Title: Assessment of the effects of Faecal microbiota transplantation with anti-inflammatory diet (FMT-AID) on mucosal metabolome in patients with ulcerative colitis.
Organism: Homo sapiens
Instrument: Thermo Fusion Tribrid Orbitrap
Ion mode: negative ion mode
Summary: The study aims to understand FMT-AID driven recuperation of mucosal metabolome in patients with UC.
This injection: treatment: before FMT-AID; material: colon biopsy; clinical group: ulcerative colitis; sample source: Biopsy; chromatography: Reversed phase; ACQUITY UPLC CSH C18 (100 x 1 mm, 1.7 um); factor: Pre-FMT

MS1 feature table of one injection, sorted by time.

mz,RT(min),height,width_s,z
172.958,9.67,3.1e4,14,-
218.963,9.67,2.2e4,48,-
501.282,9.67,1.4e4,11,-
291.164,9.67,1.4e4,27,-
394.175,9.67,9.9e3,29,-
453.262,9.67,9.8e3,27,-
245.049,9.67,9.5e3,9,-
211.061,9.67,9.2e3,23,-
179.071,9.70,1.1e5,12,-
190.928,9.70,1.0e5,85,-
343.140,9.70,6.9e4,9,-
158.978,9.70,6.4e4,91,-
447.236,9.70,5.4e4,7,-
146.938,9.70,5.3e4,85,-
411.275,9.70,5.0e4,9,-
255.160,9.70,4.5e4,13,-
307.192,9.70,4.5e4,11,-
399.202,9.70,4.1e4,7,-
255.121,9.70,3.7e4,7,-
226.966,9.70,2.9e4,84,-
259.192,9.70,2.7e4,11,-
297.135,9.70,2.1e4,7,-
331.249,9.70,1.7e4,9,-
326.234,9.70,1.5e4,7,-
437.267,9.70,1.3e4,39,-
130.947,9.70,1.0e4,9,-
240.081,9.70,9.6e3,29,-
145.942,9.70,8.9e3,12,-
227.165,9.73,1.0e5,7,-
413.218,9.73,8.0e4,9,-
425.302,9.73,7.8e4,9,1
381.265,9.73,6.6e4,25,-
357.265,9.73,5.4e4,11,-
491.229,9.73,4.1e4,7,-
229.181,9.73,2.5e4,9,-
375.218,9.73,1.8e4,25,-
295.155,9.73,1.8e4,12,-
100.935,9.73,1.1e4,12,-
295.192,9.73,1.1e4,7,-
387.194,9.76,3.0e4,7,-
307.155,9.76,1.7e4,30,-
257.140,9.76,1.1e4,11,-
173.118,9.79,1.7e4,20,-
159.947,9.79,9.3e3,11,-
213.150,9.82,7.6e4,9,-
535.266,9.82,7.4e4,7,-
349.202,9.82,5.6e4,14,1
421.156,9.82,3.8e4,7,-
197.118,9.82,1.0e4,11,-
155.002,9.82,9.5e3,12,-
359.223,9.85,5.3e4,14,1
534.357,9.85,4.7e4,45,1
215.165,9.85,4.3e4,9,-
249.113,9.85,3.1e4,12,-
464.302,9.85,2.8e4,7,-
287.223,9.85,2.5e4,34,-
506.325,9.85,2.5e4,25,-
704.337,9.85,2.1e4,14,-
568.388,9.85,2.0e4,11,-
508.341,9.85,1.8e4,12,-
640.293,9.85,1.8e4,9,-
382.268,9.85,1.6e4,20,-
518.287,9.85,1.4e4,7,-
748.570,9.85,1.4e4,27,-
201.113,9.85,1.2e4,18,-
457.191,9.85,9.5e3,11,-
257.176,9.88,1.0e5,9,-
558.334,9.88,6.1e4,12,1
348.218,9.88,6.0e4,7,-
241.145,9.88,5.2e4,11,-
222.077,9.88,5.1e4,7,-
469.365,9.88,4.8e4,7,-
717.438,9.88,3.7e4,11,1
395.220,9.88,3.6e4,16,-
269.176,9.88,2.1e4,12,-
654.309,9.88,1.8e4,16,-
358.268,9.88,1.3e4,12,-
341.161,9.88,1.2e4,11,-
585.352,9.88,9.9e3,11,-
178.977,9.88,8.3e3,21,-
173.539,9.91,5.5e4,14,-
432.161,9.91,2.3e4,20,-
283.243,9.91,2.0e4,14,-
492.273,9.91,2.0e4,18,-
157.087,9.91,1.9e4,73,-
303.221,9.91,1.8e4,16,-
183.030,9.91,1.4e4,240,-
826.597,9.91,1.3e4,7,-
367.249,9.91,1.1e4,18,-
242.176,9.91,1.0e4,23,-
201.150,9.94,5.0e4,9,-
451.164,9.94,4.5e4,21,1
403.210,9.94,1.9e4,18,-
238.072,9.94,1.8e4,7,-
363.210,9.94,1.4e4,12,-
281.176,9.94,1.4e4,11,-
417.214,9.94,1.3e4,18,-
213.015,9.94,1.1e4,18,-
475.198,9.97,7.6e4,7,-
580.235,9.97,6.1e4,18,1
243.197,9.97,5.4e4,9,-
480.329,9.97,4.7e4,20,1
961.628,9.97,4.6e4,12,1
334.091,9.97,3.4e4,7,-
343.213,9.97,3.0e4,11,-
300.255,9.97,2.7e4,12,-
480.283,9.97,2.1e4,12,-
193.100,9.97,1.7e4,39,-
610.268,9.97,1.7e4,20,-
376.985,9.97,1.7e4,9,-
448.156,9.97,1.6e4,14,-
449.163,9.97,1.4e4,20,-
709.399,9.97,1.2e4,9,-
820.517,9.97,9.5e3,7,-
361.238,10.00,1.1e5,12,1
349.238,10.00,4.1e4,20,-
607.474,10.00,4.0e4,14,1
303.223,10.00,3.5e4,18,-
303.177,10.00,2.4e4,14,-
120.077,10.00,1.7e4,16,-
418.182,10.00,1.3e4,16,-
450.263,10.00,1.3e4,11,-
120.078,10.00,8.9e3,7,-
371.220,10.03,1.1e5,21,1
309.207,10.03,8.6e4,9,1
433.191,10.03,7.9e4,21,1
490.166,10.03,5.8e4,21,1
556.326,10.03,4.7e4,7,-
616.285,10.03,3.8e4,23,-
328.764,10.03,2.8e4,7,-
439.208,10.03,2.6e4,21,-
480.342,10.03,1.6e4,11,-
691.425,10.03,1.1e4,11,-
75.808,10.03,1.1e4,11,-
480.347,10.03,1.1e4,9,-
313.238,10.06,1.2e5,14,1
468.273,10.06,7.8e4,9,-
239.165,10.06,7.3e4,12,-
277.181,10.06,7.3e4,11,-
690.396,10.06,5.2e4,16,1
480.331,10.06,4.7e4,12,-
380.281,10.06,4.7e4,7,-
339.210,10.06,4.6e4,16,-
264.088,10.06,4.5e4,7,-
480.425,10.06,3.2e4,16,-
303.243,10.06,3.2e4,20,-
303.291,10.06,2.8e4,14,-
480.189,10.06,2.2e4,14,-
435.297,10.06,2.0e4,16,-
538.268,10.06,1.4e4,12,-
325.195,10.06,1.2e4,37,-
140.035,10.06,9.2e3,12,-
453.333,10.09,1.1e5,7,1
347.184,10.09,8.3e4,5,-
275.165,10.09,8.1e4,7,-
304.123,10.09,4.3e4,16,-
363.254,10.09,3.9e4,7,-
422.132,10.09,3.6e4,16,-
253.083,10.09,2.3e4,11,-
383.176,10.09,1.5e4,9,-
424.129,10.09,1.2e4,11,-
501.178,10.09,1.2e4,18,-
232.932,10.09,1.2e4,103,-
130.947,10.09,1.1e4,12,-
271.192,10.12,6.6e4,7,-
666.396,10.12,5.5e4,12,1
367.192,10.12,4.4e4,7,-
283.192,10.12,3.4e4,18,-
494.288,10.12,3.1e4,11,-
337.206,10.12,2.6e4,125,-
295.192,10.12,2.4e4,9,-
365.270,10.12,2.2e4,7,-
307.191,10.12,1.5e4,11,-
339.174,10.12,1.2e4,23,-
118.933,10.12,1.1e4,21,-
617.288,10.12,1.1e4,18,-
350.242,10.12,1.0e4,11,-
125.035,10.12,9.5e3,14,-
266.151,10.14,1.1e5,91,-
391.270,10.14,5.6e4,11,-
437.291,10.14,5.1e4,16,-
247.170,10.14,4.3e4,7,-
302.634,10.14,4.0e4,68,-
118.927,10.14,3.8e4,73,-
340.213,10.14,2.0e4,14,-
347.199,10.14,1.8e4,14,-
265.157,10.14,1.6e4,48,-
130.941,10.14,1.5e4,53,-
115.918,10.14,1.4e4,37,-
245.049,10.14,9.6e3,16,-
133.014,10.14,8.2e3,16,-
391.285,10.17,6.5e4,9,1
448.307,10.17,6.4e4,12,-
645.340,10.17,5.3e4,9,1
389.237,10.17,5.2e4,16,-
398.132,10.17,4.8e4,14,-
173.538,10.17,4.7e4,16,-
130.929,10.17,2.2e4,39,-
405.286,10.17,2.1e4,7,-
160.935,10.17,1.7e4,27,-
